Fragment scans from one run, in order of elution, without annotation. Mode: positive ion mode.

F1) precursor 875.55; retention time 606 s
680.554;2,
725.253;2,
739.197;2,
747.512;15,
748.312;2,
761.568;100,
804.078;8,
804.708;1,
817.906;36,
818.660;9

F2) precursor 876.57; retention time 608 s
738.602;1,
739.413;5,
747.228;9,
747.909;23,
761.635;100,
762.288;13,
804.193;13,
817.427;2,
818.198;42

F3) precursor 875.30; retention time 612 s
733.072;1,
747.245;19,
761.203;100,
762.147;2,
803.788;10,
817.583;54,
842.688;1

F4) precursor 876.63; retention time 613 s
679.973;2,
739.269;6,
747.020;4,
747.638;5,
748.260;4,
760.977;6,
761.723;100,
804.000;11,
817.520;3,
818.213;58

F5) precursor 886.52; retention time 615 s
280.107;18,
675.837;13,
699.809;12,
742.838;20,
749.743;13,
758.190;42,
793.753;9,
815.033;80,
824.830;23,
838.109;100

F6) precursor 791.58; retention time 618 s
605.651;34,
619.762;41,
646.642;21,
669.447;74,
685.416;40,
689.509;35,
703.407;81,
711.861;99,
725.931;100,
734.964;45

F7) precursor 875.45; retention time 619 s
516.242;8,
555.243;4,
718.094;5,
739.119;3,
747.132;47,
761.158;100,
761.770;22,
803.731;35,
817.760;27,
857.163;4

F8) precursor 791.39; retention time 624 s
468.828;58,
596.714;100,
620.091;28,
644.511;60,
655.180;35,
657.835;54,
660.089;67,
703.089;82,
709.497;37,
711.844;38

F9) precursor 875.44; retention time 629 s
511.789;5,
564.472;7,
737.486;5,
739.365;11,
747.312;21,
761.156;100,
761.968;4,
803.744;6,
817.674;27,
857.229;7

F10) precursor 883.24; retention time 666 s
588.890;6,
635.165;41,
637.122;20,
645.156;4,
663.081;100,
681.124;10,
706.034;6,
855.101;7,
864.486;6,
865.215;17

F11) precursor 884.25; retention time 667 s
589.009;8,
635.169;24,
637.101;17,
663.088;100,
664.200;23,
681.173;17,
688.284;8,
855.053;6,
865.029;31,
866.181;10

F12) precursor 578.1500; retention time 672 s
214.789;31,
215.911;3,
266.885;10,
294.865;7,
334.973;7,
362.943;28,
363.922;8,
508.035;17,
508.905;100,
509.927;24

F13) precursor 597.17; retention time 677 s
382.142;9,
437.064;75,
527.083;100,
529.229;2

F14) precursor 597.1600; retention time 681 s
382.127;10,
437.034;64,
526.392;1,
527.059;100,
529.090;1

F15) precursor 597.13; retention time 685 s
382.104;10,
437.066;69,
527.067;100,
529.074;3

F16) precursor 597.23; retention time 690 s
382.004;9,
437.026;59,
438.012;1,
527.088;100

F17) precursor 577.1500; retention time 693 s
212.810;19,
213.856;7,
266.899;7,
294.902;6,
335.183;7,
362.975;21,
363.924;14,
506.953;13,
507.904;100,
508.936;20

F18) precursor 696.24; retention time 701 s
334.058;1,
481.182;3,
536.155;50,
537.276;1,
625.506;1,
626.169;100,
627.175;1

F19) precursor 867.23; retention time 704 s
404.997;8,
573.054;23,
635.170;28,
637.142;100,
663.068;65,
672.046;17,
690.057;19,
821.143;10,
839.131;28,
849.102;45

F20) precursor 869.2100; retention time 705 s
574.054;36,
636.188;24,
637.215;55,
638.189;100,
639.210;25,
664.087;82,
673.061;46,
840.214;37,
850.139;84,
851.109;34

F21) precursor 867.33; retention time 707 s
461.871;10,
573.034;25,
635.218;27,
637.154;100,
663.097;72,
672.114;16,
690.029;24,
821.219;10,
839.092;29,
849.193;41

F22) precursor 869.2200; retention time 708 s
574.103;38,
636.165;26,
637.190;31,
638.168;100,
663.140;25,
664.138;58,
673.128;20,
691.094;25,
840.127;33,
850.129;75

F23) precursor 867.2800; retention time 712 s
405.061;8,
461.985;10,
573.064;22,
635.202;26,
637.195;100,
663.111;66,
672.083;20,
690.079;25,
839.065;27,
849.122;54

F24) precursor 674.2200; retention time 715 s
197.848;3,
214.820;11,
294.786;2,
311.937;100,
362.937;4,
459.056;5,
588.068;1,
605.294;2,
605.938;78

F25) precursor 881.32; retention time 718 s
461.915;9,
573.045;22,
591.140;7,
649.197;27,
651.198;100,
677.118;72,
686.113;15,
704.123;26,
853.191;29,
863.132;42

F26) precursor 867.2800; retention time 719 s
405.036;11,
573.097;20,
574.017;11,
635.143;27,
637.121;100,
663.094;64,
672.073;29,
690.078;27,
839.155;23,
849.143;53

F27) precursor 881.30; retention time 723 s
405.106;6,
461.939;6,
572.994;20,
649.206;23,
651.151;100,
677.126;63,
686.028;19,
704.080;22,
853.161;29,
863.157;43

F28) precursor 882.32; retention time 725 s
572.999;24,
649.255;20,
651.185;100,
652.219;29,
677.101;69,
686.057;15,
704.025;18,
853.134;43,
863.136;49,
864.211;21

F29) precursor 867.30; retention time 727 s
573.023;14,
591.129;8,
619.141;12,
635.152;20,
637.093;100,
663.141;62,
671.994;22,
690.093;22,
839.144;19,
849.135;34

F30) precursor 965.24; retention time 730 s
444.822;5,
566.783;4,
677.172;3,
683.852;13,
686.951;5,
749.186;58,
767.074;100,
848.138;7,
851.953;4,
866.141;4

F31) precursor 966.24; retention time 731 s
404.153;11,
444.881;23,
537.137;9,
543.038;9,
566.979;10,
749.109;100,
750.215;8,
767.081;95,
767.944;96,
848.086;8

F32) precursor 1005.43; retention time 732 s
727.129;12,
755.953;8,
779.204;6,
844.082;9,
887.324;9,
888.144;100,
905.937;11,
961.180;17,
987.266;41,
988.159;10

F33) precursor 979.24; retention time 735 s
459.061;10,
691.059;14,
763.070;100,
781.010;96,
782.135;12,
861.904;14,
880.011;13,
934.980;8,
936.458;8,
962.403;12

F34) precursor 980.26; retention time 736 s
459.883;6,
582.135;5,
692.277;6,
763.010;8,
764.134;60,
781.133;21,
782.068;100,
863.129;11,
881.235;8,
936.142;5

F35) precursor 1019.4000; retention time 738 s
738.276;5,
741.278;13,
759.239;14,
858.299;10,
884.182;6,
902.169;100,
920.156;22,
975.333;8,
1001.301;57,
1002.320;15

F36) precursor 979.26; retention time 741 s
334.184;9,
521.251;8,
690.918;8,
719.095;8,
763.078;59,
781.096;100,
861.803;18,
892.488;35,
919.083;9,
962.850;27

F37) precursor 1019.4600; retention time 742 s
738.303;7,
741.232;13,
759.188;11,
858.270;10,
888.224;20,
902.174;100,
920.157;18,
975.278;11,
1001.262;78,
1002.271;20

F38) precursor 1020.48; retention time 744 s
742.066;10,
859.330;10,
884.965;9,
889.024;18,
903.167;100,
907.258;7,
921.099;19,
976.123;7,
1002.387;74,
1003.307;19

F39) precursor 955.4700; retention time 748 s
677.224;19,
695.318;16,
794.314;10,
838.249;100,
839.247;41,
856.218;18,
857.262;8,
937.315;48,
938.319;39,
939.299;9

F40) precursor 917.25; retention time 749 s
394.821;6,
395.901;6,
403.827;6,
404.931;3,
638.139;2,
699.113;14,
700.122;48,
717.149;33,
718.125;100,
798.897;4

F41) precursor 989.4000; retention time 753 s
711.283;15,
729.287;16,
791.297;6,
828.305;13,
854.188;7,
872.246;100,
890.198;19,
945.230;10,
971.295;56,
972.353;12

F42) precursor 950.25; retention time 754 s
403.967;4,
428.857;5,
551.039;4,
733.123;45,
734.186;12,
751.081;100,
752.099;28,
832.073;3,
832.994;3,
849.992;3

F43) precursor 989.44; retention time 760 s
708.222;6,
711.209;12,
729.199;12,
828.273;12,
854.180;6,
872.193;100,
890.208;14,
945.246;12,
971.292;51,
972.272;15

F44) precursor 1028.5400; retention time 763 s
747.271;9,
750.239;15,
768.252;12,
867.312;12,
893.212;9,
911.208;100,
929.197;16,
984.338;9,
1010.279;68,
1011.327;15

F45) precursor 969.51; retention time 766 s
691.260;20,
709.306;14,
808.327;14,
838.336;10,
852.259;100,
853.286;47,
870.205;21,
871.219;9,
951.370;62,
952.323;42

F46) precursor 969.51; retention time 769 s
691.249;14,
709.272;17,
808.310;8,
838.260;12,
852.203;100,
853.199;52,
870.237;15,
951.298;73,
952.298;52,
953.336;10

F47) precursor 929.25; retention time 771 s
281.972;3,
403.888;7,
408.895;13,
647.967;7,
685.285;3,
713.087;52,
731.060;100,
812.049;3,
901.142;3,
912.351;3

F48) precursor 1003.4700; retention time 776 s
722.312;5,
725.203;14,
743.226;14,
842.262;10,
868.140;6,
886.234;100,
904.222;18,
959.161;7,
985.304;55,
986.319;15

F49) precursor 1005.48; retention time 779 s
727.128;6,
745.010;6,
844.230;10,
886.329;11,
887.109;7,
888.127;100,
906.150;13,
986.766;6,
987.367;64,
988.142;9

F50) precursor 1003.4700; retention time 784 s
577.580;8,
725.273;17,
753.952;13,
842.088;17,
854.237;8,
867.970;8,
886.213;100,
904.137;25,
985.359;59,
986.284;52

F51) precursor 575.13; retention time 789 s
212.812;25,
266.758;2,
294.740;5,
311.883;2,
335.074;5,
359.980;1,
362.884;25,
428.144;1,
505.810;2,
506.891;100

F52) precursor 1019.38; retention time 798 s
738.202;11,
741.136;10,
759.343;21,
858.276;9,
902.231;100,
920.335;10,
975.194;7,
1001.275;41,
1002.301;20,
1019.384;37

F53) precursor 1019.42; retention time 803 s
741.238;9,
759.213;13,
858.292;13,
901.523;7,
902.214;100,
920.081;16,
975.315;8,
1000.632;8,
1001.391;64,
1002.278;14

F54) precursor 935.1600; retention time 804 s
541.160;39,
604.219;17,
636.986;17,
663.030;23,
718.025;38,
735.977;100,
798.759;32,
838.857;24,
876.013;19,
907.021;32

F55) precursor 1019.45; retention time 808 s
738.184;4,
741.243;13,
759.104;5,
858.255;7,
884.203;9,
902.207;100,
920.234;10,
975.207;9,
1001.290;53,
1002.345;12

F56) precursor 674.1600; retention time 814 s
214.781;11,
294.204;4,
311.313;4,
311.960;100,
335.269;1,
362.742;3,
588.021;1,
605.938;89,
618.053;2

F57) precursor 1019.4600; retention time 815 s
738.084;8,
757.250;7,
759.160;18,
858.094;25,
902.247;100,
919.403;8,
920.109;14,
975.203;8,
1001.336;58,
1002.212;22

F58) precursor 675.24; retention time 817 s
214.750;14,
295.778;6,
312.003;75,
312.882;41,
390.466;10,
405.403;10,
435.118;8,
538.653;7,
557.014;8,
606.825;100

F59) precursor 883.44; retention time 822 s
393.338;2,
511.133;1,
629.575;2,
685.238;100,
686.276;33,
687.361;7,
708.359;1,
725.076;1

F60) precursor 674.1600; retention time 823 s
214.837;11,
294.795;2,
312.006;100,
380.207;3,
574.261;2,
587.954;4,
605.845;62

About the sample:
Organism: Microcystis aeruginosa
Mass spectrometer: LCQ Classic
Project: Microcystis aeruginosa
Keywords: proteomics
